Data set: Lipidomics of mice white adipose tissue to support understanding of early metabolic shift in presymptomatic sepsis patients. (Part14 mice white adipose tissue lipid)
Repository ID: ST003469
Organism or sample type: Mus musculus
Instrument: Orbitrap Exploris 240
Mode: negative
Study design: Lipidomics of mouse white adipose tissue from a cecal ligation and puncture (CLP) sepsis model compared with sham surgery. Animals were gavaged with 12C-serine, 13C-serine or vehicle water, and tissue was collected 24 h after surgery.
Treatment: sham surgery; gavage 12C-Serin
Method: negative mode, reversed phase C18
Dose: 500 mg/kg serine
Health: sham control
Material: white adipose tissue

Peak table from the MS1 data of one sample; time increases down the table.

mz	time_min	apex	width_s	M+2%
252.917	10.99	6.6e4	5	-
233.931	10.99	6.6e4	8	-
203.889	10.99	6.5e4	5	-
256.940	10.99	6.5e4	4	-
747.484	10.99	6.1e4	11	-
233.915	10.99	6.0e4	16	-
839.408	10.99	5.9e4	6	-
299.919	10.99	5.8e4	5	-
679.496	11.00	1.0e5	10	-
800.350	11.00	9.0e4	16	-
697.482	11.00	7.1e4	10	-
820.484	11.00	6.4e4	7	-
722.502	11.01	2.8e5	9	-
772.502	11.01	2.2e5	11	-
744.139	11.01	1.0e5	9	36
421.226	11.01	9.5e4	16	-
802.347	11.01	7.3e4	14	-
721.505	11.01	6.8e4	9	-
220.845	11.01	6.8e4	89	-
352.853	11.02	4.1e5	5	-
229.874	11.02	2.6e5	35	-
821.481	11.02	2.6e5	9	14
822.345	11.02	2.1e5	13	-
241.946	11.02	2.1e5	8	-
271.921	11.02	2.0e5	16	-
227.894	11.02	1.9e5	8	-
806.427	11.02	1.8e5	5	-
239.903	11.02	1.6e5	19	-
784.374	11.02	1.3e5	7	-
231.871	11.02	1.1e5	22	-
522.195	11.02	8.9e4	9	-
749.479	11.02	8.9e4	7	-
281.950	11.02	8.5e4	8	-
273.918	11.02	8.2e4	15	-
953.122	11.02	8.1e4	9	-
208.977	11.02	8.0e4	9	-
842.406	11.02	7.5e4	6	-
854.356	11.02	7.5e4	13	-
247.983	11.02	6.8e4	5	-
318.937	11.02	6.6e4	16	-
